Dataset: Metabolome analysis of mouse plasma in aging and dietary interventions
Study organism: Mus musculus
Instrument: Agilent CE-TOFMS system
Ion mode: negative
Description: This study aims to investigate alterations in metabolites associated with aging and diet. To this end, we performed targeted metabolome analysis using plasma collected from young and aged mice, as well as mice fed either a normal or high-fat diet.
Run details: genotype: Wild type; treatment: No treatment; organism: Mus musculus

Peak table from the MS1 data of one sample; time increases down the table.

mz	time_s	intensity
124.035	276	3.0e3
60.772	276	2.9e3
118.450	276	1.8e3
61.298	277	2.2e3
118.109	277	1.9e3
120.549	277	3.6e3
61.117	279	2.7e3
106.021	279	2.1e3
118.932	279	1.8e3
94.016	280	4.6e3
119.961	281	6.5e3
77.999	281	4.1e3
92.224	281	4.4e3
121.136	281	2.9e3
120.172	282	7.3e3
58.874	282	4.1e3
58.914	282	4.0e3
60.581	282	3.7e3
61.710	283	1.5e3
58.789	283	4.1e3
61.600	283	1.6e3
121.406	284	1.9e3
72.993	284	1.3e3
121.502	285	1.8e3
65.998	285	1.3e3
62.158	285	1.3e3
120.702	285	3.0e3
118.413	287	2.0e3
119.872	287	7.7e3
106.025	287	2.1e3
61.741	288	1.5e3
120.209	289	7.4e3
60.184	289	6.7e3
92.313	289	3.3e3
94.991	289	1.6e3
60.166	289	7.1e3
121.432	289	1.9e3
121.457	289	1.9e3
89.026	289	1.4e3
119.955	290	6.4e3
58.598	290	4.0e3
118.375	290	2.1e3
61.312	290	2.1e3
77.996	291	5.0e3
60.958	291	2.5e3
118.312	291	1.9e3
294.981	291	1.6e3
62.061	291	1.5e3
60.613	291	3.7e3
61.390	291	1.9e3
92.542	291	1.8e3
120.274	292	5.4e3
122.036	292	2.9e3
121.534	292	1.6e3
134.047	293	2.5e3
92.256	293	4.1e3
60.699	293	3.4e3
86.002	293	1.3e3
65.998	294	1.3e3
60.292	295	5.4e3
58.491	295	2.2e3
120.172	295	7.1e3
58.811	295	4.2e3
58.678	295	3.9e3
61.719	295	1.4e3
106.021	296	1.8e3
121.637	297	1.6e3
61.924	297	1.4e3
120.714	298	3.2e3
62.024	298	2.6e3
118.927	298	1.8e3
77.999	299	4.3e3
58.637	299	3.8e3
124.036	299	3.0e3
283.262	299	1.5e3
124.040	300	2.9e3
118.172	300	2.1e3
61.376	300	2.0e3
92.705	301	1.4e3
120.843	301	2.7e3
194.988	302	2.3e3
77.022	302	1.7e3
62.066	302	1.4e3
58.945	303	4.4e3
58.882	303	4.1e3
121.784	303	1.4e3
60.835	304	2.7e3
118.071	304	1.9e3
118.933	304	1.6e3
118.691	305	1.6e3
58.749	305	4.1e3
120.868	305	2.6e3
118.964	306	1.8e3
94.015	307	4.2e3
120.248	308	5.6e3
61.171	309	2.5e3
118.387	309	2.0e3
72.995	309	1.6e3
120.408	309	4.5e3
118.159	309	2.0e3
